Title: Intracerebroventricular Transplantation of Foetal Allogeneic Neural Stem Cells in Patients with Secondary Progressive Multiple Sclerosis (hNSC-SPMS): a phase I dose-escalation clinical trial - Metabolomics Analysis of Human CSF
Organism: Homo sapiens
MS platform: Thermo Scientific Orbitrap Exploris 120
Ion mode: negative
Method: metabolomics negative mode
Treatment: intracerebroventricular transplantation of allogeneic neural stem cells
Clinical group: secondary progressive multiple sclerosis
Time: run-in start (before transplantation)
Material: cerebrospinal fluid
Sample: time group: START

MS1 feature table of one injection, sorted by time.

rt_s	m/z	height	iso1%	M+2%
207	611.0970	1.1e5	41	-
207	160.9374	9.1e4	-	-
207	784.1107	1.1e6	-	-
207	132.8679	9.5e5	-	-
207	809.1329	6.7e5	-	-
207	871.1111	1.6e5	-	-
207	864.0735	1.6e5	47	-
207	739.1209	8.4e4	-	-
207	737.1231	8.2e4	-	-
207	826.1425	7.6e4	70	-
208	803.1063	7.2e5	-	-
208	519.1036	6.6e5	29	23
208	804.1065	6.6e5	60	29
208	579.1248	3.3e5	45	39
208	857.0928	3.0e5	77	71
208	822.1166	1.8e5	-	-
208	555.0804	1.7e5	53	45
208	825.1424	8.9e4	-	-
208	535.1530	6.9e4	-	-
208	787.1072	6.5e4	-	-
208	821.1160	2.1e5	-	-
208	475.1319	1.3e5	-	-
208	731.0669	8.9e4	73	-
208	511.1083	7.0e4	-	-
208	93.0207	1.4e5	-	-
208	403.0921	1.1e5	-	-
209	795.1468	6.4e5	75	88
209	822.1659	1.8e5	64	58
209	877.1059	8.3e4	-	-
209	371.0659	2.3e5	-	-
209	160.9374	9.8e4	-	-
209	119.9470	1.4e5	-	-
209	142.0203	6.4e4	-	-
210	499.0895	5.9e5	-	-
210	368.2656	2.2e5	-	-
210	393.2959	6.7e4	-	-
210	295.2643	7.7e4	-	-
210	94.9251	1.5e5	-	-
210	783.0916	6.3e4	-	-
211	299.0265	2.9e5	-	-
211	667.1412	1.9e5	56	-
211	536.3808	1.1e5	23	-
211	481.0979	7.2e4	-	-
211	367.2618	9.6e5	-	-
211	180.0336	1.2e5	-	-
211	794.1681	1.4e5	-	-
211	795.1668	1.3e5	-	-
211	596.1022	9.3e4	-	-
211	755.2399	8.6e4	-	-
211	535.4026	7.1e4	-	-
211	631.1143	6.4e4	-	-
212	929.1327	1.1e6	79	93
212	956.1514	2.7e5	90	81
212	898.1530	1.2e5	-	-
212	705.0971	8.1e4	59	58
212	807.1044	7.6e4	-	-
212	447.0641	1.9e5	-	-
212	266.1512	6.3e4	-	-
212	126.9050	5.6e5	-	-
212	761.1497	4.0e5	55	56
212	373.0452	2.7e5	23	19
212	587.3393	2.3e5	-	-
212	524.1117	1.2e5	-	-
212	201.9061	1.1e5	-	-
212	277.1843	9.2e4	-	-
212	225.0076	8.7e4	-	-
212	824.1452	4.5e5	60	45
212	78.9189	4.4e5	-	-
212	879.0852	2.1e5	81	54
212	227.0149	6.3e4	-	-
213	149.0096	2.7e5	-	-
213	146.0347	8.3e4	-	-
213	103.0037	7.8e4	-	-
213	367.2434	1.5e5	-	-
213	283.0315	9.0e4	-	-
213	340.2033	8.8e4	-	-
213	803.1601	3.9e5	59	43
213	171.8314	7.6e4	-	-
213	679.5467	7.4e4	-	-
214	92.9280	2.4e5	-	-
214	423.0740	1.4e5	-	-
214	341.1740	6.7e5	-	-
214	343.1710	2.7e5	-	-
214	248.5817	9.5e4	-	-
214	733.1649	8.1e4	-	-
214	133.9918	6.3e4	-	-
214	118.9695	8.8e4	-	-
214	735.1629	6.4e4	61	-
214	822.1660	8.7e4	-	-
215	579.0702	1.3e5	53	-
215	759.1705	1.0e5	76	-
215	342.1778	9.4e4	-	-
215	227.2017	7.5e4	-	-
215	179.0564	6.5e4	-	-
215	857.0927	6.1e5	64	80
215	161.9136	2.0e5	-	-
215	884.1119	1.1e5	68	48
215	734.1653	6.6e4	-	-
215	942.0501	6.4e4	-	-
215	795.1469	4.7e5	60	71
